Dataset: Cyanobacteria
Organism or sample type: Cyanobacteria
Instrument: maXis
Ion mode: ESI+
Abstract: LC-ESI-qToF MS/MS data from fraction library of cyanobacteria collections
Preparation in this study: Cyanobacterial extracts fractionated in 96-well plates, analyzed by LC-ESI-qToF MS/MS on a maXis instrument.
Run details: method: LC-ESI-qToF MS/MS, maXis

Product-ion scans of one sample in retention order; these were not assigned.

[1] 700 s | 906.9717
mz=137.057; rel=7
mz=226.950; rel=100
mz=294.937; rel=10
mz=296.998; rel=7
mz=299.200; rel=7
mz=351.257; rel=7
mz=362.925; rel=26
mz=430.912; rel=17
mz=498.896; rel=12
mz=566.889; rel=18
mz=593.257; rel=7
mz=634.874; rel=21
mz=702.852; rel=17
mz=770.860; rel=15
mz=838.835; rel=14
mz=839.552; rel=7
mz=842.564; rel=8
mz=904.602; rel=10

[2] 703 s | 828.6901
mz=159.083; rel=33
mz=225.138; rel=33
mz=226.946; rel=100
mz=333.227; rel=33
mz=334.158; rel=39
mz=374.149; rel=46
mz=392.166; rel=31
mz=400.245; rel=47
mz=494.566; rel=50
mz=656.404; rel=54
mz=716.433; rel=52
mz=719.447; rel=41
mz=770.553; rel=34
mz=802.578; rel=32
mz=825.555; rel=33
mz=825.591; rel=42
mz=826.549; rel=31
mz=826.656; rel=42

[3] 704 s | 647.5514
mz=109.027; rel=6
mz=210.187; rel=7
mz=226.949; rel=20
mz=294.970; rel=7
mz=408.463; rel=7
mz=423.197; rel=34
mz=461.248; rel=14
mz=475.313; rel=8
mz=479.257; rel=20
mz=498.895; rel=9
mz=535.321; rel=100
mz=536.324; rel=13
mz=537.328; rel=8
mz=539.509; rel=7
mz=591.376; rel=15
mz=592.379; rel=8
mz=645.468; rel=20
mz=645.520; rel=9

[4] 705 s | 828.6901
mz=158.958; rel=34
mz=226.949; rel=100
mz=227.958; rel=19
mz=249.119; rel=22
mz=298.980; rel=21
mz=328.155; rel=19
mz=362.930; rel=26
mz=420.918; rel=23
mz=430.913; rel=51
mz=495.307; rel=19
mz=566.954; rel=19
mz=594.568; rel=19
mz=692.833; rel=24
mz=721.183; rel=24
mz=768.530; rel=43
mz=771.552; rel=22
mz=825.601; rel=67
mz=826.601; rel=56

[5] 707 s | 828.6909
mz=227.002; rel=69
mz=243.988; rel=46
mz=266.990; rel=54
mz=278.916; rel=52
mz=300.275; rel=49
mz=328.224; rel=60
mz=334.237; rel=58
mz=354.970; rel=46
mz=363.011; rel=100
mz=388.945; rel=48
mz=420.990; rel=52
mz=433.041; rel=48
mz=491.005; rel=53
mz=574.259; rel=50
mz=689.410; rel=51
mz=716.001; rel=50
mz=716.614; rel=54
mz=770.729; rel=70

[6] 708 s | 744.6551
mz=91.000; rel=17
mz=205.129; rel=30
mz=227.003; rel=33
mz=233.140; rel=24
mz=251.148; rel=22
mz=252.155; rel=17
mz=271.043; rel=18
mz=308.227; rel=17
mz=463.334; rel=19
mz=541.106; rel=19
mz=575.494; rel=17
mz=610.053; rel=16
mz=630.540; rel=18
mz=631.538; rel=30
mz=632.560; rel=23
mz=635.528; rel=39
mz=687.643; rel=31
mz=742.700; rel=100

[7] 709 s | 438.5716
mz=184.924; rel=88
mz=200.073; rel=100
mz=216.973; rel=86
mz=276.114; rel=100
mz=302.293; rel=95
mz=371.259; rel=71
mz=393.054; rel=86
mz=436.307; rel=86

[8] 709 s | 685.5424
mz=159.004; rel=44
mz=190.094; rel=35
mz=227.004; rel=100
mz=338.365; rel=42
mz=374.218; rel=41
mz=405.338; rel=42
mz=431.015; rel=68
mz=473.547; rel=41
mz=480.328; rel=36
mz=499.051; rel=37
mz=558.772; rel=37
mz=584.689; rel=41
mz=621.685; rel=36
mz=640.747; rel=37
mz=682.940; rel=36
mz=683.579; rel=62
mz=683.652; rel=43
mz=683.806; rel=39

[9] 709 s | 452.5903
mz=169.082; rel=65
mz=181.996; rel=68
mz=227.005; rel=100
mz=251.017; rel=63
mz=302.082; rel=67
mz=337.191; rel=65
mz=340.382; rel=78
mz=370.063; rel=87
mz=371.245; rel=62
mz=380.726; rel=70
mz=383.390; rel=70
mz=385.272; rel=62

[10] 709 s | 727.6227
mz=149.047; rel=8
mz=227.005; rel=13
mz=251.159; rel=15
mz=255.143; rel=7
mz=266.194; rel=7
mz=269.157; rel=7
mz=294.202; rel=24
mz=308.051; rel=9
mz=321.044; rel=8
mz=363.005; rel=8
mz=389.947; rel=7
mz=477.430; rel=24
mz=544.500; rel=8
mz=558.483; rel=9
mz=589.574; rel=7
mz=685.597; rel=100
mz=686.603; rel=53
mz=687.595; rel=8

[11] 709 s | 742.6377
mz=121.088; rel=31
mz=207.148; rel=28
mz=223.151; rel=36
mz=227.001; rel=61
mz=233.133; rel=40
mz=251.148; rel=100
mz=269.039; rel=36
mz=269.162; rel=46
mz=280.207; rel=37
mz=463.338; rel=65
mz=523.370; rel=51
mz=541.004; rel=38
mz=573.810; rel=27
mz=630.536; rel=73
mz=632.556; rel=47
mz=635.522; rel=64
mz=684.680; rel=31
mz=687.642; rel=54

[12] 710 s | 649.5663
mz=158.963; rel=12
mz=167.068; rel=10
mz=213.076; rel=22
mz=226.947; rel=7
mz=305.168; rel=6
mz=311.067; rel=7
mz=365.186; rel=9
mz=381.201; rel=5
mz=423.196; rel=15
mz=424.205; rel=11
mz=425.204; rel=6
mz=477.315; rel=9
mz=478.318; rel=6
mz=535.323; rel=27
mz=536.328; rel=7
mz=537.335; rel=6
mz=589.445; rel=16
mz=647.449; rel=100

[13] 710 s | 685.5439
mz=122.095; rel=35
mz=158.962; rel=83
mz=226.952; rel=100
mz=227.191; rel=38
mz=228.971; rel=50
mz=338.114; rel=38
mz=429.233; rel=45
mz=430.195; rel=39
mz=444.868; rel=43
mz=462.253; rel=34
mz=464.237; rel=34
mz=470.138; rel=45
mz=494.446; rel=35
mz=516.426; rel=34
mz=523.497; rel=46
mz=548.412; rel=37
mz=619.521; rel=34
mz=682.536; rel=91

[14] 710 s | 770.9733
mz=158.964; rel=21
mz=216.925; rel=8
mz=226.950; rel=100
mz=227.953; rel=18
mz=266.986; rel=9
mz=281.162; rel=8
mz=362.930; rel=31
mz=364.929; rel=8
mz=382.219; rel=9
mz=430.917; rel=50
mz=432.925; rel=8
mz=470.337; rel=8
mz=498.902; rel=52
mz=533.409; rel=8
mz=566.889; rel=40
mz=634.870; rel=24
mz=702.860; rel=13
mz=703.505; rel=10

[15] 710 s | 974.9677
mz=158.960; rel=31
mz=164.923; rel=11
mz=226.949; rel=100
mz=235.092; rel=10
mz=235.128; rel=10
mz=241.091; rel=10
mz=254.004; rel=10
mz=294.935; rel=23
mz=309.122; rel=14
mz=362.926; rel=33
mz=430.909; rel=22
mz=498.896; rel=12
mz=634.873; rel=19
mz=702.856; rel=35
mz=703.851; rel=10
mz=770.856; rel=13
mz=838.844; rel=24
mz=913.679; rel=13

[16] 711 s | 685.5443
mz=197.001; rel=65
mz=226.952; rel=82
mz=243.179; rel=64
mz=301.223; rel=65
mz=349.204; rel=59
mz=362.922; rel=91
mz=407.293; rel=62
mz=430.913; rel=100
mz=494.579; rel=58
mz=562.062; rel=62
mz=570.221; rel=59
mz=577.726; rel=62
mz=616.154; rel=60
mz=619.483; rel=62
mz=623.561; rel=58
mz=644.275; rel=65
mz=665.471; rel=65
mz=683.525; rel=78

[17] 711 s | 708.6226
mz=226.957; rel=19
mz=439.204; rel=23
mz=440.200; rel=13
mz=481.274; rel=11
mz=495.266; rel=100
mz=496.266; rel=51
mz=551.322; rel=48
mz=552.337; rel=29
mz=553.323; rel=14
mz=607.391; rel=21
mz=608.400; rel=15
mz=663.450; rel=56
mz=664.457; rel=44
mz=664.546; rel=12
mz=665.459; rel=11
mz=666.461; rel=13
mz=704.507; rel=13
mz=705.512; rel=12

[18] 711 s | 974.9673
mz=158.962; rel=20
mz=226.950; rel=100
mz=227.953; rel=16
mz=312.262; rel=10
mz=323.127; rel=11
mz=362.928; rel=68
mz=379.179; rel=12
mz=408.165; rel=10
mz=430.915; rel=18
mz=498.902; rel=22
mz=566.880; rel=17
mz=634.881; rel=10
mz=702.857; rel=31
mz=770.852; rel=33
mz=838.844; rel=26
mz=839.826; rel=14
mz=970.735; rel=12
mz=971.748; rel=22

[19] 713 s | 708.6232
mz=226.951; rel=10
mz=439.205; rel=24
mz=440.205; rel=8
mz=477.808; rel=4
mz=495.266; rel=100
mz=496.269; rel=29
mz=497.273; rel=6
mz=551.325; rel=39
mz=552.331; rel=20
mz=553.332; rel=4
mz=607.389; rel=17
mz=608.387; rel=10
mz=663.451; rel=52
mz=664.458; rel=38
mz=665.458; rel=5
mz=666.471; rel=5
mz=705.465; rel=5
mz=705.502; rel=4

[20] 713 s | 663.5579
mz=90.976; rel=21
mz=158.965; rel=31
mz=180.101; rel=19
mz=226.950; rel=29
mz=269.150; rel=21
mz=335.253; rel=19
mz=362.923; rel=51
mz=383.135; rel=34
mz=430.915; rel=23
mz=439.205; rel=86
mz=440.201; rel=28
mz=495.269; rel=92
mz=496.270; rel=44
mz=523.616; rel=19
mz=551.322; rel=24
mz=607.382; rel=25
mz=608.388; rel=29
mz=661.457; rel=100

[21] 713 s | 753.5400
mz=158.965; rel=11
mz=175.154; rel=7
mz=226.953; rel=8
mz=251.087; rel=9
mz=362.854; rel=7
mz=362.922; rel=7
mz=366.910; rel=6
mz=381.151; rel=7
mz=685.436; rel=100
mz=685.520; rel=9
mz=686.439; rel=48
mz=687.437; rel=16
mz=688.441; rel=6
mz=709.380; rel=12
mz=710.385; rel=10
mz=711.377; rel=22
mz=749.509; rel=11
mz=750.518; rel=7

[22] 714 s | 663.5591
mz=158.963; rel=31
mz=226.949; rel=27
mz=252.873; rel=12
mz=253.878; rel=12
mz=362.927; rel=13
mz=383.139; rel=29
mz=430.915; rel=18
mz=439.201; rel=50
mz=440.206; rel=18
mz=495.263; rel=100
mz=496.268; rel=64
mz=497.264; rel=19
mz=551.321; rel=27
mz=552.338; rel=11
mz=607.386; rel=26
mz=608.395; rel=34
mz=660.566; rel=15
mz=661.458; rel=30

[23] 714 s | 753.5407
mz=226.949; rel=8
mz=319.189; rel=6
mz=325.091; rel=6
mz=378.907; rel=7
mz=430.912; rel=6
mz=439.144; rel=6
mz=646.372; rel=6
mz=685.434; rel=100
mz=686.442; rel=48
mz=687.447; rel=13
mz=688.423; rel=6
mz=709.377; rel=19
mz=710.387; rel=19
mz=711.370; rel=11
mz=712.380; rel=7
mz=749.511; rel=8
mz=749.563; rel=7
mz=750.516; rel=14

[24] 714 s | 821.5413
mz=156.049; rel=6
mz=158.094; rel=6
mz=158.964; rel=9
mz=161.105; rel=9
mz=226.949; rel=13
mz=357.294; rel=5
mz=367.256; rel=7
mz=430.919; rel=12
mz=478.330; rel=5
mz=486.362; rel=6
mz=518.998; rel=8
mz=566.910; rel=8
mz=609.153; rel=5
mz=685.436; rel=100
mz=685.513; rel=9
mz=686.438; rel=33
mz=687.436; rel=9
mz=818.643; rel=5

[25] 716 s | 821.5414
mz=56.949; rel=10
mz=147.996; rel=10
mz=158.966; rel=13
mz=161.108; rel=26
mz=162.122; rel=9
mz=175.125; rel=11
mz=221.081; rel=9
mz=221.774; rel=10
mz=226.948; rel=39
mz=243.108; rel=10
mz=477.310; rel=10
mz=618.898; rel=12
mz=685.434; rel=100
mz=686.434; rel=64
mz=686.485; rel=18
mz=687.442; rel=13
mz=749.483; rel=9
mz=789.504; rel=10

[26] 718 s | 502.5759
mz=226.951; rel=100
mz=227.953; rel=25
mz=228.953; rel=48
mz=285.857; rel=27
mz=294.938; rel=21
mz=295.934; rel=36
mz=320.858; rel=27
mz=320.918; rel=21
mz=363.926; rel=20
mz=365.261; rel=18
mz=368.112; rel=18
mz=406.314; rel=22
mz=434.897; rel=20
mz=461.993; rel=23
mz=467.303; rel=20
mz=499.310; rel=18
mz=499.352; rel=22
mz=500.517; rel=29

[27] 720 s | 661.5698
mz=179.103; rel=25
mz=197.118; rel=15
mz=207.106; rel=22
mz=225.116; rel=31
mz=226.992; rel=22
mz=249.190; rel=14
mz=307.134; rel=15
mz=377.262; rel=36
mz=437.297; rel=50
mz=438.295; rel=21
mz=439.289; rel=28
mz=457.011; rel=14
mz=489.410; rel=35
mz=495.356; rel=32
mz=495.409; rel=14
mz=549.442; rel=100
mz=550.445; rel=24
mz=659.623; rel=29

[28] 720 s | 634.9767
mz=90.997; rel=8
mz=151.103; rel=11
mz=158.992; rel=41
mz=159.994; rel=8
mz=209.152; rel=8
mz=225.113; rel=7
mz=226.994; rel=100
mz=262.145; rel=8
mz=315.268; rel=8
mz=350.875; rel=9
mz=355.281; rel=8
mz=362.994; rel=58
mz=364.005; rel=8
mz=398.902; rel=8
mz=430.991; rel=57
mz=431.994; rel=18
mz=599.010; rel=8
mz=599.473; rel=8

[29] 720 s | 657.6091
mz=179.100; rel=19
mz=197.117; rel=23
mz=207.100; rel=43
mz=225.116; rel=77
mz=226.993; rel=33
mz=259.714; rel=22
mz=263.226; rel=20
mz=296.004; rel=19
mz=325.149; rel=25
mz=377.261; rel=43
mz=418.391; rel=19
mz=437.296; rel=30
mz=544.474; rel=22
mz=546.468; rel=30
mz=549.443; rel=100
mz=550.449; rel=27
mz=601.555; rel=24
mz=641.217; rel=22

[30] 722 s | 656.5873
mz=161.126; rel=28
mz=179.134; rel=43
mz=189.125; rel=14
mz=207.143; rel=27
mz=225.160; rel=100
mz=227.038; rel=15
mz=353.028; rel=17
mz=377.333; rel=28
mz=432.397; rel=30
mz=434.412; rel=27
mz=437.376; rel=28
mz=489.501; rel=37
mz=544.569; rel=19
mz=545.571; rel=15
mz=546.577; rel=36
mz=547.588; rel=14
mz=549.548; rel=54
mz=601.668; rel=46

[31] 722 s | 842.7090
mz=159.022; rel=34
mz=227.037; rel=100
mz=228.033; rel=20
mz=295.046; rel=23
mz=300.274; rel=35
mz=310.262; rel=21
mz=318.287; rel=47
mz=346.293; rel=54
mz=363.061; rel=41
mz=431.077; rel=44
mz=448.061; rel=21
mz=567.100; rel=39
mz=568.107; rel=21
mz=635.117; rel=40
mz=670.683; rel=25
mz=703.124; rel=55
mz=782.848; rel=90
mz=783.844; rel=35

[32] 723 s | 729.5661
mz=225.160; rel=3
mz=227.039; rel=7
mz=431.077; rel=5
mz=661.715; rel=14
mz=662.725; rel=4
mz=685.693; rel=100
mz=686.699; rel=58
mz=687.700; rel=22
mz=688.702; rel=6
mz=727.792; rel=5

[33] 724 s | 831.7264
mz=158.990; rel=42
mz=200.989; rel=52
mz=211.140; rel=37
mz=226.990; rel=42
mz=239.142; rel=33
mz=277.157; rel=43
mz=288.206; rel=33
mz=337.224; rel=31
mz=362.997; rel=40
mz=431.003; rel=56
mz=498.992; rel=42
mz=500.021; rel=31
mz=551.451; rel=34
mz=558.963; rel=38
mz=661.617; rel=39
mz=717.586; rel=46
mz=719.604; rel=100
mz=828.700; rel=39

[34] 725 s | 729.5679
mz=225.119; rel=8
mz=226.992; rel=4
mz=431.011; rel=3
mz=601.552; rel=5
mz=602.556; rel=4
mz=661.589; rel=24
mz=662.599; rel=9
mz=685.566; rel=100
mz=686.569; rel=85
mz=687.568; rel=36
mz=688.576; rel=8
mz=689.566; rel=4
mz=727.647; rel=9

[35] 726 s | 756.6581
mz=226.948; rel=100
mz=302.132; rel=72
mz=317.168; rel=80
mz=320.145; rel=68
mz=321.150; rel=63
mz=362.927; rel=57
mz=440.354; rel=62
mz=472.269; rel=67
mz=583.450; rel=64
mz=584.385; rel=90
mz=624.805; rel=52
mz=644.410; rel=79
mz=686.457; rel=46
mz=696.513; rel=64
mz=698.493; rel=53
mz=701.502; rel=46
mz=712.383; rel=93
mz=754.562; rel=47

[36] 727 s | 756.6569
mz=226.995; rel=75
mz=235.179; rel=25
mz=256.179; rel=34
mz=274.194; rel=23
mz=302.194; rel=41
mz=319.290; rel=31
mz=320.210; rel=100
mz=362.996; rel=37
mz=472.349; rel=42
mz=499.008; rel=27
mz=584.505; rel=39
mz=585.507; rel=30
mz=644.540; rel=76
mz=685.565; rel=34
mz=686.573; rel=27
mz=698.660; rel=36
mz=712.521; rel=66
mz=713.528; rel=28

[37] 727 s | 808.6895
mz=113.064; rel=13
mz=146.144; rel=100
mz=147.164; rel=11
mz=158.990; rel=16
mz=201.148; rel=10
mz=226.995; rel=29
mz=270.163; rel=11
mz=291.271; rel=10
mz=325.156; rel=10
mz=362.997; rel=18
mz=430.991; rel=12
mz=597.508; rel=10
mz=643.217; rel=10
mz=744.721; rel=11
mz=805.737; rel=25
mz=805.786; rel=18
mz=806.730; rel=18
mz=808.696; rel=12

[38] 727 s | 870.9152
mz=226.992; rel=100
mz=237.149; rel=9
mz=294.995; rel=11
mz=333.267; rel=11
mz=362.995; rel=21
mz=391.386; rel=10
mz=430.995; rel=39
mz=451.143; rel=11
mz=498.989; rel=12
mz=566.990; rel=35
mz=637.003; rel=15
mz=702.996; rel=12
mz=704.002; rel=9
mz=770.995; rel=9
mz=805.011; rel=9
mz=867.743; rel=16
mz=867.800; rel=21
mz=868.818; rel=12

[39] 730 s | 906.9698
mz=158.960; rel=16
mz=203.130; rel=6
mz=226.950; rel=100
mz=227.962; rel=6
mz=294.939; rel=17
mz=362.924; rel=49
mz=430.913; rel=21
mz=498.904; rel=9
mz=582.146; rel=6
mz=626.259; rel=6
mz=631.268; rel=6
mz=634.878; rel=29
mz=635.873; rel=11
mz=702.872; rel=16
mz=770.852; rel=22
mz=838.841; rel=10
mz=838.929; rel=8
mz=903.615; rel=7

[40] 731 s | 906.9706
mz=158.960; rel=13
mz=160.971; rel=9
mz=226.948; rel=100
mz=228.952; rel=11
mz=352.886; rel=7
mz=362.919; rel=39
mz=363.924; rel=14
mz=414.269; rel=7
mz=430.916; rel=22
mz=498.891; rel=9
mz=634.866; rel=16
mz=635.884; rel=9
mz=702.861; rel=25
mz=703.863; rel=10
mz=770.839; rel=14
mz=771.834; rel=7
mz=903.540; rel=7
mz=904.597; rel=14

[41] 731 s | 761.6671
mz=158.966; rel=13
mz=226.950; rel=40
mz=305.882; rel=14
mz=310.904; rel=13
mz=321.148; rel=18
mz=404.837; rel=13
mz=428.943; rel=13
mz=472.259; rel=13
mz=559.434; rel=14
mz=566.881; rel=16
mz=585.392; rel=16
mz=646.415; rel=18
mz=698.524; rel=13
mz=699.509; rel=16
mz=699.645; rel=14
mz=757.536; rel=100
mz=758.539; rel=55
mz=759.551; rel=22

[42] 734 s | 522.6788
mz=184.880; rel=31
mz=185.115; rel=30
mz=255.044; rel=29
mz=271.316; rel=31
mz=282.309; rel=42
mz=311.853; rel=39
mz=312.317; rel=31
mz=317.200; rel=31
mz=320.854; rel=56
mz=427.506; rel=49
mz=430.914; rel=51
mz=461.319; rel=30
mz=480.509; rel=37
mz=481.519; rel=33
mz=484.379; rel=31
mz=489.870; rel=37
mz=520.322; rel=32
mz=520.578; rel=100

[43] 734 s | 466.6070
mz=158.963; rel=62
mz=165.928; rel=76
mz=183.112; rel=59
mz=215.260; rel=79
mz=215.800; rel=62
mz=242.278; rel=100
mz=264.960; rel=59
mz=283.147; rel=68
mz=322.671; rel=60
mz=352.801; rel=59
mz=354.084; rel=71
mz=354.170; rel=60
mz=388.398; rel=68
mz=423.053; rel=78
mz=450.453; rel=78
mz=463.056; rel=59
mz=464.522; rel=62
mz=464.861; rel=71

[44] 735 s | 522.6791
mz=107.140; rel=52
mz=226.950; rel=62
mz=254.277; rel=46
mz=255.115; rel=42
mz=267.041; rel=40
mz=268.311; rel=38
mz=270.315; rel=100
mz=284.307; rel=42
mz=317.928; rel=51
mz=318.904; rel=42
mz=404.766; rel=40
mz=430.908; rel=40
mz=433.971; rel=41
mz=434.377; rel=42
mz=437.161; rel=42
mz=449.252; rel=57
mz=519.265; rel=54
mz=520.578; rel=66

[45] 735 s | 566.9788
mz=63.036; rel=11
mz=158.962; rel=51
mz=159.018; rel=10
mz=218.837; rel=10
mz=226.950; rel=100
mz=227.957; rel=17
mz=240.267; rel=9
mz=254.279; rel=10
mz=282.308; rel=16
mz=294.937; rel=48
mz=362.923; rel=80
mz=363.930; rel=21
mz=370.773; rel=12
mz=430.910; rel=50
mz=431.916; rel=11
mz=510.552; rel=11
mz=515.892; rel=10
mz=564.376; rel=10

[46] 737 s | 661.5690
mz=189.053; rel=6
mz=207.067; rel=7
mz=225.077; rel=23
mz=226.952; rel=13
mz=362.920; rel=13
mz=364.171; rel=8
mz=489.314; rel=14
mz=489.389; rel=6
mz=490.313; rel=8
mz=546.378; rel=7
mz=549.339; rel=10
mz=550.343; rel=7
mz=601.445; rel=14
mz=602.449; rel=17
mz=603.437; rel=11
mz=658.507; rel=31
mz=659.504; rel=16
mz=659.608; rel=100

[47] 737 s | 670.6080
mz=158.962; rel=43
mz=226.951; rel=100
mz=261.066; rel=20
mz=294.936; rel=31
mz=311.295; rel=22
mz=334.946; rel=18
mz=362.924; rel=26
mz=429.231; rel=18
mz=430.916; rel=27
mz=446.253; rel=25
mz=447.249; rel=62
mz=498.908; rel=22
mz=538.383; rel=20
mz=558.376; rel=97
mz=559.380; rel=22
mz=560.376; rel=25
mz=566.915; rel=19
mz=634.884; rel=31

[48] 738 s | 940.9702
mz=158.960; rel=46
mz=226.951; rel=78
mz=226.982; rel=19
mz=326.880; rel=20
mz=362.828; rel=20
mz=362.923; rel=63
mz=425.187; rel=21
mz=430.917; rel=100
mz=498.900; rel=27
mz=548.185; rel=19
mz=566.891; rel=47
mz=702.875; rel=24
mz=770.848; rel=29
mz=771.847; rel=20
mz=802.795; rel=21
mz=920.249; rel=21
mz=924.703; rel=24
mz=938.703; rel=20

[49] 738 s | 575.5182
mz=158.960; rel=42
mz=208.175; rel=47
mz=299.282; rel=39
mz=325.769; rel=42
mz=327.207; rel=39
mz=351.178; rel=39
mz=351.767; rel=38
mz=407.181; rel=52
mz=448.334; rel=39
mz=463.306; rel=100
mz=464.307; rel=91
mz=466.237; rel=39
mz=473.883; rel=58
mz=500.652; rel=40
mz=506.565; rel=39
mz=573.324; rel=40
mz=573.396; rel=48
mz=573.524; rel=39

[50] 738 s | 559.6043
mz=188.907; rel=70
mz=216.917; rel=79
mz=226.946; rel=97
mz=253.877; rel=67
mz=282.305; rel=91
mz=308.290; rel=86
mz=357.159; rel=61
mz=362.918; rel=75
mz=420.886; rel=77
mz=497.695; rel=63
mz=514.371; rel=77
mz=516.472; rel=82
mz=516.514; rel=51
mz=526.342; rel=84
mz=556.366; rel=100
mz=557.007; rel=98

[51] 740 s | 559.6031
mz=158.963; rel=49
mz=221.116; rel=54
mz=226.957; rel=47
mz=270.235; rel=58
mz=282.243; rel=65
mz=288.906; rel=47
mz=352.894; rel=100
mz=362.917; rel=99
mz=367.282; rel=54
mz=379.914; rel=82
mz=446.405; rel=49
mz=494.427; rel=60
mz=496.411; rel=56
mz=517.511; rel=50
mz=539.766; rel=56
mz=557.164; rel=55
mz=557.388; rel=59
mz=557.477; rel=59

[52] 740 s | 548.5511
mz=158.961; rel=12
mz=235.054; rel=12
mz=261.029; rel=15
mz=268.291; rel=12
mz=270.240; rel=100
mz=271.243; rel=12
mz=298.269; rel=43
mz=298.334; rel=17
mz=299.276; rel=13
mz=326.301; rel=39
mz=327.308; rel=34
mz=419.341; rel=12
mz=453.412; rel=13
mz=481.367; rel=13
mz=545.357; rel=21
mz=545.436; rel=15
mz=545.539; rel=17
mz=546.364; rel=28

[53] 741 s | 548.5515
mz=191.856; rel=9
mz=199.195; rel=8
mz=226.973; rel=12
mz=259.104; rel=10
mz=270.176; rel=10
mz=270.240; rel=100
mz=298.269; rel=62
mz=298.351; rel=8
mz=326.304; rel=76
mz=327.305; rel=12
mz=328.324; rel=10
mz=354.338; rel=11
mz=518.350; rel=13
mz=521.336; rel=8
mz=545.378; rel=13
mz=546.374; rel=9
mz=546.429; rel=14
mz=546.558; rel=10

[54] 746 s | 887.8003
mz=137.126; rel=32
mz=158.963; rel=32
mz=222.156; rel=29
mz=293.098; rel=34
mz=308.076; rel=34
mz=336.242; rel=30
mz=383.292; rel=33
mz=410.088; rel=33
mz=440.119; rel=30
mz=494.563; rel=36
mz=583.862; rel=30
mz=609.271; rel=30
mz=609.431; rel=42
mz=663.405; rel=32
mz=775.526; rel=100
mz=831.619; rel=31
mz=883.600; rel=33
mz=885.664; rel=47

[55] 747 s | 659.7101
mz=179.067; rel=77
mz=225.074; rel=100
mz=226.954; rel=78
mz=249.144; rel=47
mz=320.863; rel=49
mz=321.128; rel=45
mz=362.940; rel=54
mz=388.851; rel=47
mz=408.868; rel=45
mz=420.879; rel=46
mz=456.830; rel=52
mz=490.289; rel=48
mz=524.830; rel=71
mz=528.868; rel=52
mz=601.431; rel=50
mz=641.568; rel=57
mz=657.392; rel=71
mz=657.504; rel=64

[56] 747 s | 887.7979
mz=158.960; rel=26
mz=226.947; rel=25
mz=294.935; rel=39
mz=343.123; rel=24
mz=349.196; rel=26
mz=362.917; rel=25
mz=366.909; rel=30
mz=396.409; rel=33
mz=498.235; rel=25
mz=557.512; rel=34
mz=592.264; rel=26
mz=643.450; rel=28
mz=685.371; rel=26
mz=773.524; rel=32
mz=775.526; rel=100
mz=830.714; rel=29
mz=884.637; rel=29
mz=884.692; rel=38

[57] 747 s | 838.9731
mz=159.971; rel=11
mz=226.950; rel=100
mz=292.183; rel=12
mz=301.157; rel=12
mz=362.924; rel=17
mz=411.238; rel=10
mz=416.716; rel=13
mz=430.912; rel=22
mz=498.892; rel=15
mz=526.363; rel=12
mz=545.720; rel=11
mz=563.228; rel=10
mz=564.451; rel=11
mz=566.895; rel=32
mz=634.874; rel=16
mz=702.860; rel=33
mz=820.604; rel=10
mz=835.631; rel=16

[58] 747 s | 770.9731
mz=158.962; rel=22
mz=208.160; rel=7
mz=226.950; rel=100
mz=227.953; rel=11
mz=305.176; rel=7
mz=336.925; rel=7
mz=362.922; rel=15
mz=363.924; rel=7
mz=430.916; rel=18
mz=431.911; rel=8
mz=478.542; rel=6
mz=498.903; rel=18
mz=566.888; rel=18
mz=577.351; rel=6
mz=634.878; rel=16
mz=750.615; rel=7
mz=767.431; rel=8
mz=767.545; rel=7

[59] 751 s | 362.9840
mz=90.986; rel=11
mz=91.084; rel=7
mz=158.989; rel=48
mz=159.997; rel=5
mz=222.994; rel=5
mz=226.868; rel=5
mz=226.988; rel=100
mz=227.789; rel=5
mz=227.991; rel=5
mz=228.999; rel=6
mz=332.286; rel=6
mz=361.306; rel=6
